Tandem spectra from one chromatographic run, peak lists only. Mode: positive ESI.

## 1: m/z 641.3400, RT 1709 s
#1 623.327; 1000
#2 624.084; 518
#3 583.415; 517
#4 595.464; 481
#5 479.128; 445
#6 597.274; 355
#7 579.513; 353
#8 582.302; 332
#9 481.069; 292
#10 569.268; 264
#11 489.360; 262
#12 565.377; 253
#13 384.012; 238
#14 551.095; 229
#15 380.335; 214
#16 573.439; 212
#17 329.350; 203
#18 413.199; 199
#19 510.125; 189
#20 613.297; 181
#21 540.485; 173
#22 382.464; 166
#23 301.051; 165
#24 367.134; 163
#25 552.569; 163
#26 439.144; 160
#27 312.168; 160
#28 513.333; 156
#29 454.041; 156
#30 469.267; 152
#31 499.178; 147
#32 594.875; 145
#33 324.306; 143
#34 624.644; 143
#35 295.994; 140
#36 440.321; 138

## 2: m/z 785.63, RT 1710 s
#1 683.170; 1000
#2 767.178; 643
#3 743.359; 625
#4 768.483; 260
#5 383.336; 251
#6 625.401; 234
#7 726.949; 198
#8 586.308; 181
#9 561.328; 176
#10 540.254; 174
#11 463.040; 168
#12 725.741; 152
#13 582.216; 135
#14 422.228; 129
#15 623.329; 128
#16 385.384; 126
#17 697.324; 124
#18 489.337; 120
#19 717.226; 118
#20 406.259; 114
#21 639.255; 110
#22 669.311; 108
#23 376.211; 107
#24 538.153; 107
#25 667.823; 107
#26 449.301; 103
#27 657.357; 102
#28 727.668; 100
#29 408.016; 100
#30 392.965; 99
#31 529.173; 94
#32 576.498; 94
#33 755.563; 90
#34 502.262; 88
#35 653.305; 86
#36 749.086; 85

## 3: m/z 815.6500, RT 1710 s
#1 757.386; 1000
#2 797.150; 444
#3 773.401; 359
#4 683.159; 172
#5 725.205; 147
#6 653.295; 131
#7 797.967; 124
#8 771.621; 117
#9 516.297; 111
#10 481.340; 110
#11 678.877; 109
#12 361.250; 107
#13 413.351; 107
#14 432.236; 100
#15 769.199; 97
#16 755.554; 95
#17 599.404; 91
#18 751.400; 89
#19 305.220; 83
#20 753.649; 83
#21 369.343; 82
#22 541.409; 79
#23 453.149; 79
#24 730.411; 78
#25 787.643; 78
#26 727.554; 76
#27 503.534; 74
#28 475.146; 72
#29 687.217; 70
#30 353.223; 64
#31 489.146; 64
#32 426.222; 63
#33 395.176; 62
#34 273.095; 61
#35 508.204; 57
#36 483.164; 57

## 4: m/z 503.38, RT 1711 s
#1 485.126; 1000
#2 486.124; 833
#3 487.154; 527
#4 459.127; 401
#5 192.943; 325
#6 460.115; 260
#7 457.392; 245
#8 475.172; 192
#9 442.134; 189
#10 406.319; 174
#11 358.147; 166
#12 467.289; 158
#13 443.427; 141
#14 375.182; 139
#15 418.177; 136
#16 476.169; 122
#17 207.015; 113
#18 431.300; 113
#19 362.155; 111
#20 294.286; 110
#21 372.065; 108
#22 473.291; 108
#23 401.271; 103
#24 327.103; 97
#25 413.265; 97
#26 417.126; 96
#27 468.019; 88
#28 461.414; 86
#29 470.934; 84
#30 415.004; 84
#31 322.160; 82
#32 251.123; 82
#33 440.840; 81
#34 342.916; 79
#35 404.291; 79
#36 444.151; 78

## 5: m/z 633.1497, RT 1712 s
#1 615.266; 1000
#2 614.390; 844
#3 587.346; 323
#4 589.205; 312
#5 605.408; 282
#6 504.874; 213
#7 429.373; 176
#8 443.391; 176
#9 616.188; 166
#10 590.376; 153
#11 599.683; 139
#12 604.443; 138
#13 545.130; 129
#14 571.442; 121
#15 548.207; 119
#16 454.102; 117
#17 573.368; 116
#18 333.237; 113
#19 575.460; 110
#20 357.078; 106
#21 500.055; 105
#22 574.400; 104
#23 565.224; 100
#24 560.801; 100
#25 586.767; 98
#26 588.385; 94
#27 402.383; 94
#28 562.712; 92
#29 577.195; 90
#30 535.398; 90
#31 489.372; 88
#32 380.125; 86
#33 334.136; 81
#34 411.048; 76
#35 430.162; 74
#36 366.906; 74

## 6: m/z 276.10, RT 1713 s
#1 258.148; 1000
#2 257.223; 251
#3 230.102; 247
#4 232.126; 215
#5 248.106; 214
#6 218.150; 195
#7 259.154; 182
#8 216.076; 182
#9 217.214; 129
#10 246.198; 126
#11 202.060; 120
#12 231.096; 106
#13 206.074; 95
#14 234.138; 76
#15 190.138; 70
#16 191.879; 69
#17 247.173; 67
#18 233.133; 66
#19 261.189; 66
#20 191.156; 63
#21 243.159; 60
#22 220.124; 59
#23 203.114; 59
#24 188.134; 54
#25 174.105; 54
#26 162.128; 53
#27 205.216; 53
#28 215.091; 51
#29 163.067; 51
#30 159.986; 49
#31 189.085; 48
#32 245.297; 47
#33 193.096; 47
#34 204.010; 47
#35 176.127; 46
#36 178.969; 46

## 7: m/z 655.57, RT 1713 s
#1 637.275; 1000
#2 611.208; 606
#3 638.314; 549
#4 595.426; 486
#5 567.168; 421
#6 525.201; 385
#7 528.277; 341
#8 527.177; 235
#9 612.304; 220
#10 509.366; 217
#11 619.038; 214
#12 390.270; 207
#13 332.939; 206
#14 593.615; 200
#15 375.993; 196
#16 517.107; 189
#17 634.146; 186
#18 356.377; 186
#19 494.152; 182
#20 627.015; 173
#21 412.337; 169
#22 483.044; 168
#23 398.159; 167
#24 403.455; 164
#25 402.269; 162
#26 247.946; 159
#27 597.537; 157
#28 628.323; 156
#29 310.005; 155
#30 322.822; 139
#31 401.194; 138
#32 518.238; 134
#33 530.427; 133
#34 586.466; 129
#35 415.358; 126
#36 583.560; 123

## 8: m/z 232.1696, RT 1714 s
#1 215.096; 1000
#2 205.050; 462
#3 216.098; 438
#4 191.085; 328
#5 203.124; 253
#6 187.103; 188
#7 188.024; 157
#8 218.095; 140
#9 189.164; 136
#10 176.173; 110
#11 177.036; 103
#12 192.144; 99
#13 174.082; 99
#14 189.918; 84
#15 151.007; 80
#16 162.908; 79
#17 174.989; 62
#18 178.139; 61
#19 173.122; 60
#20 134.014; 58
#21 163.868; 58
#22 204.174; 57
#23 206.236; 52
#24 124.116; 50
#25 148.077; 44
#26 165.046; 39
#27 135.973; 36
#28 110.921; 36
#29 192.998; 35
#30 148.972; 34
#31 162.154; 34
#32 224.947; 33
#33 121.085; 31
#34 217.133; 29
#35 218.870; 29
#36 147.020; 28

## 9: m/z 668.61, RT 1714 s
#1 650.310; 1000
#2 375.242; 304
#3 651.346; 277
#4 625.298; 272
#5 623.431; 262
#6 624.226; 251
#7 540.534; 216
#8 544.330; 165
#9 610.496; 165
#10 523.299; 159
#11 653.677; 159
#12 263.233; 147
#13 597.107; 143
#14 583.323; 132
#15 473.251; 125
#16 613.429; 124
#17 621.909; 123
#18 483.144; 119
#19 633.130; 118
#20 334.154; 104
#21 481.668; 102
#22 357.193; 96
#23 444.981; 96
#24 383.287; 93
#25 547.467; 92
#26 609.085; 92
#27 443.111; 92
#28 541.407; 90
#29 627.271; 88
#30 641.193; 87
#31 402.089; 87
#32 480.361; 86
#33 501.225; 86
#34 548.615; 86
#35 571.418; 84
#36 403.448; 83

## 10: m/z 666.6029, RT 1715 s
#1 650.289; 1000
#2 623.365; 720
#3 649.447; 623
#4 609.499; 563
#5 624.360; 539
#6 608.460; 449
#7 621.399; 325
#8 521.122; 317
#9 622.375; 311
#10 603.574; 307
#11 507.294; 306
#12 596.425; 231
#13 599.126; 231
#14 631.363; 225
#15 479.195; 214
#16 610.531; 208
#17 489.441; 203
#18 345.171; 194
#19 640.325; 187
#20 531.578; 185
#21 602.523; 178
#22 329.146; 177
#23 607.166; 176
#24 648.630; 168
#25 335.150; 165
#26 517.480; 162
#27 522.518; 162
#28 254.067; 161
#29 605.321; 160
#30 323.113; 156
#31 520.517; 151
#32 636.205; 144
#33 525.146; 140
#34 377.152; 137
#35 503.286; 135
#36 539.453; 130

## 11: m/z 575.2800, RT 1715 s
#1 455.369; 1000
#2 495.398; 366
#3 557.250; 316
#4 456.371; 224
#5 556.204; 210
#6 531.277; 124
#7 515.101; 90
#8 529.145; 70
#9 514.167; 58
#10 533.187; 58
#11 516.129; 55
#12 502.375; 52
#13 532.134; 51
#14 558.154; 49
#15 407.249; 48
#16 490.326; 47
#17 429.334; 46
#18 471.242; 44
#19 539.169; 42
#20 546.966; 37
#21 433.266; 36
#22 545.385; 35
#23 414.059; 35
#24 540.233; 32
#25 496.267; 31
#26 430.354; 31
#27 475.267; 29
#28 375.206; 29
#29 493.352; 29
#30 461.224; 28
#31 467.709; 27
#32 403.994; 26
#33 530.177; 26
#34 503.179; 24
#35 566.020; 24
#36 543.436; 23

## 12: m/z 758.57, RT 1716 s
#1 740.422; 1000
#2 741.018; 843
#3 722.199; 617
#4 697.377; 522
#5 714.467; 504
#6 639.200; 331
#7 657.373; 282
#8 730.384; 248
#9 346.039; 246
#10 698.294; 236
#11 556.201; 223
#12 358.285; 215
#13 464.102; 208
#14 678.481; 204
#15 448.384; 175
#16 585.529; 166
#17 438.316; 166
#18 630.305; 164
#19 409.378; 161
#20 672.772; 159
#21 582.385; 157
#22 712.212; 155
#23 583.498; 155
#24 423.422; 147
#25 320.202; 143
#26 446.237; 141
#27 387.176; 140
#28 426.152; 135
#29 571.252; 132
#30 626.647; 131
#31 471.498; 128
#32 270.167; 128
#33 701.065; 128
#34 715.484; 125
#35 481.150; 119
#36 439.070; 119

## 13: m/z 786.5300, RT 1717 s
#1 768.452; 1000
#2 663.256; 784
#3 744.604; 361
#4 742.221; 292
#5 726.162; 278
#6 607.373; 218
#7 696.471; 196
#8 384.332; 184
#9 430.842; 156
#10 622.165; 134
#11 771.231; 129
#12 683.516; 128
#13 742.868; 128
#14 402.247; 128
#15 351.436; 123
#16 660.405; 117
#17 671.499; 111
#18 628.448; 109
#19 726.678; 107
#20 644.234; 107
#21 740.172; 106
#22 577.885; 105
#23 561.284; 101
#24 395.316; 99
#25 612.571; 98
#26 677.059; 95
#27 676.368; 93
#28 659.163; 93
#29 684.113; 93
#30 462.099; 92
#31 658.481; 89
#32 401.392; 85
#33 499.920; 78
#34 606.477; 77
#35 508.008; 73
#36 440.362; 71

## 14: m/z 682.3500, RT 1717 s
#1 664.384; 1000
#2 665.432; 396
#3 639.266; 331
#4 654.452; 302
#5 651.416; 261
#6 383.843; 250
#7 623.515; 225
#8 645.425; 206
#9 638.624; 204
#10 663.137; 184
#11 523.310; 172
#12 405.221; 154
#13 498.273; 153
#14 539.035; 143
#15 519.089; 142
#16 388.174; 137
#17 398.128; 134
#18 360.316; 134
#19 569.371; 132
#20 606.308; 128
#21 439.753; 124
#22 637.445; 120
#23 585.355; 118
#24 264.033; 102
#25 535.343; 102
#26 460.189; 101
#27 512.785; 99
#28 376.309; 98
#29 582.340; 96
#30 508.191; 95
#31 213.021; 95
#32 618.018; 95
#33 635.104; 94
#34 620.864; 91
#35 479.204; 88
#36 489.505; 88

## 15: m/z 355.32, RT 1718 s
#1 314.166; 1000
#2 313.161; 888
#3 332.072; 257
#4 331.094; 224
#5 338.238; 121
#6 337.148; 113
#7 295.162; 90
#8 296.127; 90
#9 327.219; 47
#10 312.133; 38
#11 311.113; 35
#12 328.211; 34
#13 310.208; 33

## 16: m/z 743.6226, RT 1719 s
#1 725.749; 1000
#2 699.278; 766
#3 725.244; 663
#4 683.774; 577
#5 613.378; 502
#6 685.357; 358
#7 368.165; 352
#8 640.009; 335
#9 569.103; 328
#10 528.451; 326
#11 662.163; 300
#12 365.764; 294
#13 726.467; 276
#14 593.041; 270
#15 727.527; 248
#16 713.551; 230
#17 627.436; 210
#18 661.322; 201
#19 426.878; 194
#20 502.435; 190
#21 701.644; 188
#22 645.473; 185
#23 673.567; 184
#24 655.513; 182
#25 659.329; 176
#26 556.638; 175
#27 711.492; 167
#28 657.484; 165
#29 299.232; 164
#30 487.308; 164
#31 449.355; 156
#32 349.996; 154
#33 387.063; 152
#34 581.282; 152
#35 616.262; 151
#36 354.079; 149

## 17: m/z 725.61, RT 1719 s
#1 431.051; 1000
#2 706.985; 233
#3 598.068; 162
#4 681.400; 144
#5 697.426; 140
#6 657.263; 135
#7 707.501; 117
#8 575.166; 111
#9 683.302; 106
#10 402.901; 103
#11 708.312; 100
#12 665.442; 99
#13 430.426; 97
#14 682.743; 91
#15 401.294; 90
#16 513.683; 89
#17 449.103; 86
#18 688.697; 80
#19 433.284; 80
#20 413.287; 72
#21 346.854; 67
#22 418.325; 64
#23 626.822; 63
#24 511.448; 62
#25 549.207; 61
#26 389.162; 57
#27 644.985; 56
#28 647.513; 54
#29 501.234; 51
#30 399.243; 49
#31 579.399; 49
#32 643.230; 47
#33 341.348; 46
#34 445.034; 46
#35 407.142; 44
#36 591.571; 42

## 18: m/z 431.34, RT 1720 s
#1 413.251; 1000
#2 414.213; 301
#3 388.162; 109
#4 387.175; 107
#5 372.214; 96
#6 371.136; 95
#7 389.135; 89
#8 385.085; 82
#9 404.325; 80
#10 403.248; 79
#11 386.229; 76
#12 362.796; 73
#13 395.075; 62
#14 370.192; 53
#15 343.371; 50
#16 179.082; 47
#17 305.196; 44
#18 359.299; 44
#19 415.063; 42
#20 369.225; 42
#21 263.280; 36
#22 205.038; 36
#23 327.250; 35
#24 273.130; 34
#25 346.307; 34
#26 268.115; 34
#27 269.123; 34
#28 306.030; 34
#29 290.085; 33
#30 357.994; 33
#31 400.255; 33
#32 401.167; 31
#33 373.298; 30
#34 299.893; 28
#35 328.255; 28
#36 360.201; 28

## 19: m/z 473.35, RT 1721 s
#1 413.252; 1000
#2 431.264; 821
#3 473.352; 771
#4 455.232; 562
#5 456.213; 402
#6 429.227; 276
#7 454.142; 157
#8 445.244; 118
#9 411.213; 114
#10 414.163; 94
#11 446.138; 91
#12 432.304; 89
#13 442.062; 88
#14 438.365; 82
#15 428.284; 81
#16 348.097; 79
#17 427.337; 76
#18 401.304; 76
#19 392.216; 75
#20 444.264; 75
#21 430.094; 66
#22 354.143; 63
#23 458.389; 63
#24 346.138; 55
#25 375.351; 53
#26 399.288; 50
#27 295.091; 46
#28 349.363; 43
#29 374.171; 42
#30 402.425; 37
#31 390.309; 37
#32 403.496; 36
#33 373.214; 36
#34 270.031; 35
#35 381.819; 35
#36 345.338; 34

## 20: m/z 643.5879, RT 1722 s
#1 625.208; 1000
#2 626.219; 587
#3 599.257; 529
#4 600.203; 266
#5 575.178; 260
#6 598.151; 259
#7 469.225; 179
#8 487.271; 171
#9 379.240; 162
#10 556.151; 148
#11 449.359; 145
#12 568.289; 142
#13 441.023; 141
#14 607.261; 125
#15 583.549; 121
#16 602.363; 112
#17 615.358; 111
#18 616.093; 111
#19 404.123; 110
#20 378.138; 110
#21 314.230; 109
#22 555.357; 103
#23 614.309; 103
#24 582.123; 98
#25 456.459; 96
#26 579.458; 95
#27 515.100; 95
#28 557.273; 91
#29 560.875; 90
#30 613.400; 88
#31 588.642; 86
#32 335.288; 86
#33 482.993; 86
#34 507.199; 86
#35 597.316; 84
#36 459.250; 81

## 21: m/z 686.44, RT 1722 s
#1 640.231; 1000
#2 668.449; 984
#3 669.249; 808
#4 630.191; 458
#5 623.846; 432
#6 570.414; 429
#7 667.941; 395
#8 483.071; 325
#9 643.316; 278
#10 642.183; 271
#11 469.163; 263
#12 352.332; 250
#13 509.622; 249
#14 659.312; 244
#15 626.478; 230
#16 361.208; 224
#17 481.018; 215
#18 649.237; 214
#19 587.270; 212
#20 558.529; 209
#21 355.928; 207
#22 389.364; 206
#23 539.235; 199
#24 525.064; 195
#25 281.199; 191
#26 267.208; 179
#27 657.348; 175
#28 515.509; 170
#29 355.231; 166
#30 650.676; 162
#31 546.232; 161
#32 419.211; 158
#33 379.795; 150
#34 381.165; 149
#35 595.151; 145
#36 542.226; 145

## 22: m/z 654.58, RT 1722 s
#1 636.255; 1000
#2 637.215; 559
#3 383.201; 537
#4 384.161; 413
#5 594.238; 360
#6 410.290; 313
#7 611.124; 296
#8 595.273; 282
#9 606.453; 236
#10 608.946; 229
#11 509.207; 221
#12 608.191; 220
#13 493.207; 213
#14 429.319; 203
#15 440.338; 200
#16 610.255; 184
#17 495.198; 180
#18 596.413; 177
#19 614.117; 173
#20 201.073; 169
#21 390.991; 164
#22 426.276; 155
#23 590.607; 147
#24 408.252; 145
#25 375.387; 145
#26 626.231; 135
#27 582.105; 134
#28 460.253; 131
#29 345.172; 128
#30 369.371; 118
#31 371.398; 118
#32 216.235; 117
#33 218.940; 116
#34 233.120; 116
#35 236.946; 114
#36 638.047; 114

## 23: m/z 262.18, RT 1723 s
#1 244.089; 1000
#2 245.076; 293
#3 220.111; 237
#4 234.172; 210
#5 217.060; 156
#6 218.125; 156
#7 216.047; 146
#8 203.113; 145
#9 219.200; 124
#10 247.105; 122
#11 206.205; 114
#12 204.137; 112
#13 176.088; 105
#14 230.130; 105
#15 189.155; 95
#16 190.148; 95
#17 188.186; 90
#18 202.118; 82
#19 175.136; 75
#20 174.087; 75
#21 192.136; 67
#22 232.155; 66
#23 233.111; 63
#24 201.059; 62
#25 160.083; 60
#26 164.012; 59
#27 235.061; 59
#28 137.068; 56
#29 205.107; 55
#30 200.048; 53
#31 221.097; 52
#32 248.258; 50
#33 226.141; 50
#34 191.140; 49
#35 178.144; 45
#36 231.135; 44

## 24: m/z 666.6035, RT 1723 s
#1 648.248; 1000
#2 602.353; 743
#3 649.249; 664
#4 623.051; 506
#5 607.204; 310
#6 521.318; 232
#7 625.479; 205
#8 609.594; 203
#9 631.393; 191
#10 464.397; 189
#11 608.334; 183
#12 610.587; 173
#13 555.190; 170
#14 603.340; 165
#15 622.272; 161
#16 579.199; 160
#17 477.470; 155
#18 630.341; 152
#19 491.465; 151
#20 375.409; 126
#21 634.112; 125
#22 620.264; 124
#23 552.487; 123
#24 303.056; 122
#25 594.377; 121
#26 550.576; 120
#27 586.930; 117
#28 604.366; 117
#29 450.130; 115
#30 564.297; 111
#31 553.246; 104
#32 577.329; 102
#33 448.444; 100
#34 580.317; 97
#35 535.257; 97
#36 391.342; 92

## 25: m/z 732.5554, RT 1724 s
#1 714.401; 1000
#2 410.315; 747
#3 715.195; 604
#4 596.177; 548
#5 372.281; 516
#6 688.435; 486
#7 603.291; 433
#8 403.030; 412
#9 351.323; 409
#10 664.295; 375
#11 465.245; 306
#12 414.022; 304
#13 448.248; 298
#14 621.307; 255
#15 337.086; 247
#16 420.244; 238
#17 302.130; 236
#18 421.265; 235
#19 652.937; 230
#20 580.119; 221
#21 341.380; 220
#22 498.979; 205
#23 409.187; 192
#24 454.084; 177
#25 549.082; 171
#26 669.969; 171
#27 683.421; 168
#28 375.146; 168
#29 689.408; 162
#30 423.156; 160
#31 672.049; 158
#32 702.385; 157
#33 471.511; 142
#34 546.082; 138
#35 539.240; 136
#36 402.320; 136

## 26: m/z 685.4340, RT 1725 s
#1 667.147; 1000
#2 667.709; 253
#3 641.337; 218
#4 639.379; 190
#5 668.365; 179
#6 627.398; 155
#7 625.034; 155
#8 596.430; 144
#9 385.295; 128
#10 603.941; 118
#11 557.862; 115
#12 649.369; 110
#13 628.616; 107
#14 515.292; 101
#15 259.200; 101
#16 500.608; 99
#17 653.367; 95
#18 333.144; 94
#19 657.424; 91
#20 614.442; 87
#21 574.423; 87
#22 512.098; 85
#23 595.395; 84
#24 392.111; 83
#25 413.017; 81
#26 640.588; 79
#27 529.188; 78
#28 531.180; 78
#29 597.619; 78
#30 481.294; 76
#31 486.441; 76
#32 424.291; 74
#33 582.645; 73
#34 568.236; 73
#35 617.671; 73
#36 613.395; 72

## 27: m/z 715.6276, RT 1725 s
#1 697.280; 1000
#2 698.268; 390
#3 587.360; 321
#4 603.464; 220
#5 657.426; 173
#6 595.425; 170
#7 669.434; 161
#8 626.971; 151
#9 683.050; 147
#10 679.191; 134
#11 656.584; 131
#12 404.341; 128
#13 395.163; 118
#14 225.169; 118
#15 643.324; 103
#16 366.396; 98
#17 552.411; 98
#18 510.985; 97
#19 655.425; 97
#20 497.280; 95
#21 480.475; 92
#22 533.259; 92
#23 647.562; 88
#24 670.296; 81
#25 343.092; 78
#26 609.215; 76
#27 613.104; 76
#28 474.890; 74
#29 368.911; 73
#30 611.323; 72
#31 531.243; 72
#32 521.346; 69
#33 672.303; 69
#34 433.420; 69
#35 292.329; 67
#36 307.241; 67

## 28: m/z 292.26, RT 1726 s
#1 219.103; 1000
#2 274.145; 660
#3 275.202; 230
#4 247.103; 167
#5 232.058; 140
#6 248.119; 132
#7 264.161; 127
#8 246.185; 126
#9 249.009; 92
#10 233.040; 92
#11 250.163; 83
#12 217.992; 76
#13 265.163; 75
#14 260.086; 75
#15 204.202; 74
#16 256.093; 72
#17 257.144; 69
#18 278.153; 47
#19 220.930; 43
#20 178.114; 43
#21 192.196; 42
#22 206.211; 42
#23 207.173; 42
#24 261.321; 41
#25 251.050; 41
#26 262.148; 39
#27 208.062; 39
#28 180.060; 38
#29 263.088; 38
#30 236.128; 36
#31 234.115; 35
#32 214.222; 32
#33 176.122; 32
#34 224.239; 31
#35 222.106; 31
#36 152.146; 30

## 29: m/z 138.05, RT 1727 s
#1 96.925; 1000
#2 109.946; 648
#3 96.060; 597
#4 110.989; 429
#5 120.940; 421
#6 119.996; 304
#7 56.033; 144
#8 68.986; 109
#9 124.140; 104
#10 92.942; 52
#11 123.003; 46
#12 81.968; 39
#13 83.111; 29
#14 94.113; 27

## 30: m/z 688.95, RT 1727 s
#1 670.242; 1000
#2 671.455; 632
#3 645.412; 481
#4 644.402; 345
#5 445.222; 249
#6 497.408; 188
#7 407.175; 184
#8 646.662; 180
#9 373.097; 178
#10 529.258; 154
#11 653.495; 152
#12 514.332; 151
#13 631.100; 149
#14 660.193; 141
#15 656.321; 131
#16 661.052; 127
#17 544.324; 122
#18 364.987; 121
#19 642.664; 120
#20 604.255; 120
#21 545.150; 115
#22 481.308; 111
#23 629.976; 111
#24 512.307; 107
#25 535.242; 107
#26 380.037; 107
#27 628.208; 103
#28 577.462; 102
#29 615.582; 100
#30 312.694; 98
#31 659.275; 97
#32 502.079; 91
#33 533.706; 90
#34 552.431; 88
#35 329.294; 87
#36 561.269; 85

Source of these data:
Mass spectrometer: 7T LTQ FT Ultra, Thermo Fisher Scientific
This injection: run type: pooled QC; method: reverse phase LC, positive ESI, FT-ICR
Study: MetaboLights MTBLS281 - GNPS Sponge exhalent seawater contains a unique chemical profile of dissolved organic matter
